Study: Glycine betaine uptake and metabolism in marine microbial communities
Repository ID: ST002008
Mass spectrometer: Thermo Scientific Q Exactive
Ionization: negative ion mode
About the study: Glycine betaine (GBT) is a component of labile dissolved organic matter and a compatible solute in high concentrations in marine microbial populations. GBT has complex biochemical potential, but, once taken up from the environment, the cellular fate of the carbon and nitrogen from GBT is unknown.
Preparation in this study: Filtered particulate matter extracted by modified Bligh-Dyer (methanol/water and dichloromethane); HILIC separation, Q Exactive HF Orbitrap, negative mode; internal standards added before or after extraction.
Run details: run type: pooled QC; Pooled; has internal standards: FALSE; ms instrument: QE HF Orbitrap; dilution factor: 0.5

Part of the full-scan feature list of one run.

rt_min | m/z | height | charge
21.29 | 116.9274 | 3.7e5 | -
21.29 | 75.9933 | 2.9e5 | -
21.29 | 61.0269 | 2.6e5 | -
21.31 | 61.0094 | 1.4e5 | -
21.31 | 339.9043 | 1.1e5 | -
21.31 | 223.9246 | 8.2e4 | -
21.33 | 222.9145 | 1.9e5 | -
21.33 | 137.0539 | 7.7e4 | -
21.36 | 60.9566 | 2.7e5 | -
21.37 | 76.0027 | 2.2e5 | -
21.37 | 104.0242 | 1.0e5 | -
21.37 | 76.9687 | 9.7e4 | -
21.40 | 174.0665 | 1.7e5 | -
21.40 | 184.0622 | 1.4e5 | -
21.40 | 165.0774 | 1.1e5 | -
21.40 | 115.0139 | 7.2e4 | -
21.44 | 150.0663 | 6.7e5 | -
21.44 | 175.0617 | 5.9e5 | -
21.44 | 177.0773 | 4.2e5 | -
21.44 | 244.9033 | 1.6e5 | -
21.44 | 160.0620 | 1.1e5 | -
21.44 | 214.9331 | 1.1e5 | -
21.45 | 191.0932 | 1.3e5 | -
21.45 | 227.9071 | 1.3e5 | -
21.45 | 123.9009 | 1.2e5 | -
21.45 | 200.0934 | 9.4e4 | -
21.48 | 203.0932 | 1.3e5 | -
21.50 | 164.0821 | 1.4e5 | -
21.50 | 134.0713 | 1.3e5 | -
21.52 | 131.0352 | 9.4e5 | -
21.52 | 157.0510 | 7.7e5 | -
21.52 | 133.0508 | 6.1e5 | -
21.52 | 162.0664 | 4.6e5 | -
21.52 | 187.0619 | 3.6e5 | -
21.52 | 160.0507 | 3.1e5 | -
21.52 | 172.0508 | 2.0e5 | -
21.52 | 228.0885 | 1.9e5 | -
21.52 | 201.0776 | 1.9e5 | -
21.52 | 204.0886 | 1.3e5 | -
21.52 | 114.9350 | 1.1e5 | -
21.52 | 168.0770 | 8.6e4 | -
21.52 | 176.0821 | 8.6e4 | -
21.52 | 170.0461 | 7.5e4 | -
21.53 | 121.0396 | 6.8e5 | -
21.53 | 110.0348 | 6.0e5 | -
21.53 | 124.0505 | 5.9e5 | -
21.53 | 161.0460 | 4.1e5 | -
21.53 | 149.0458 | 4.0e5 | -
21.53 | 178.0614 | 3.5e5 | -
21.53 | 166.0613 | 3.3e5 | -
21.53 | 133.0396 | 3.2e5 | -
21.53 | 98.0347 | 2.9e5 | -
21.53 | 151.0616 | 1.8e5 | -
21.55 | 108.0189 | 9.4e5 | -
21.55 | 94.0034 | 8.9e5 | -
21.55 | 137.0346 | 8.7e5 | -
21.55 | 123.0188 | 8.2e5 | -
21.55 | 97.0395 | 6.8e5 | -
21.55 | 150.0299 | 6.8e5 | -
21.55 | 113.0344 | 6.6e5 | -
21.55 | 138.0298 | 6.3e5 | -
21.55 | 152.0456 | 6.1e5 | -
21.55 | 146.0349 | 4.4e5 | -
21.55 | 117.0195 | 4.2e5 | -
21.55 | 139.0502 | 4.0e5 | -
21.55 | 140.0454 | 4.0e5 | -
21.55 | 116.0242 | 3.9e5 | -
21.55 | 94.0286 | 3.9e5 | -
21.55 | 126.0297 | 3.4e5 | -
21.55 | 179.0567 | 3.3e5 | -
21.55 | 176.0458 | 3.2e5 | -
21.55 | 149.0346 | 3.2e5 | -
21.55 | 132.0192 | 3.2e5 | -
21.55 | 168.0406 | 3.2e5 | -
21.55 | 191.0568 | 3.1e5 | -
21.55 | 147.0302 | 3.0e5 | -
21.55 | 112.0392 | 2.8e5 | -
21.55 | 155.0452 | 2.7e5 | -
21.55 | 177.0410 | 2.7e5 | -
21.55 | 151.0503 | 2.7e5 | -
21.55 | 115.0137 | 2.5e5 | -
21.55 | 104.0242 | 2.2e5 | -
21.55 | 193.0724 | 2.2e5 | -
21.55 | 203.0569 | 2.1e5 | -
21.55 | 194.0565 | 2.1e5 | -
21.55 | 189.0412 | 1.9e5 | -
21.55 | 192.0408 | 1.7e5 | -
21.55 | 144.0193 | 1.6e5 | -
21.55 | 85.0395 | 1.2e5 | -
21.55 | 141.0197 | 1.0e5 | -
21.55 | 157.0245 | 9.8e4 | -
21.55 | 133.0145 | 9.2e4 | -
21.55 | 225.0626 | 6.8e4 | -
21.56 | 164.0457 | 6.2e5 | -
21.56 | 135.9440 | 6.1e5 | -
21.56 | 162.0300 | 3.8e5 | -
21.56 | 159.0303 | 3.5e5 | -
21.56 | 135.0301 | 3.3e5 | -
21.56 | 118.0035 | 2.7e5 | -
21.56 | 180.0407 | 2.7e5 | -
21.56 | 137.9395 | 2.3e5 | -
21.56 | 205.0725 | 2.2e5 | -
21.56 | 137.0457 | 2.0e5 | -
21.56 | 151.0139 | 2.0e5 | -
21.56 | 166.0250 | 1.9e5 | -
21.56 | 154.0248 | 1.7e5 | -
21.56 | 219.0520 | 1.5e5 | -
21.56 | 109.9408 | 1.4e5 | -
21.56 | 93.0194 | 1.3e5 | -
21.56 | 163.0252 | 1.3e5 | -
21.56 | 96.0443 | 1.2e5 | -
21.56 | 206.0567 | 1.0e5 | -
21.56 | 216.0522 | 9.8e4 | -
21.56 | 80.0241 | 9.7e4 | -
21.56 | 185.0562 | 8.7e4 | -
21.56 | 109.0143 | 6.1e4 | -
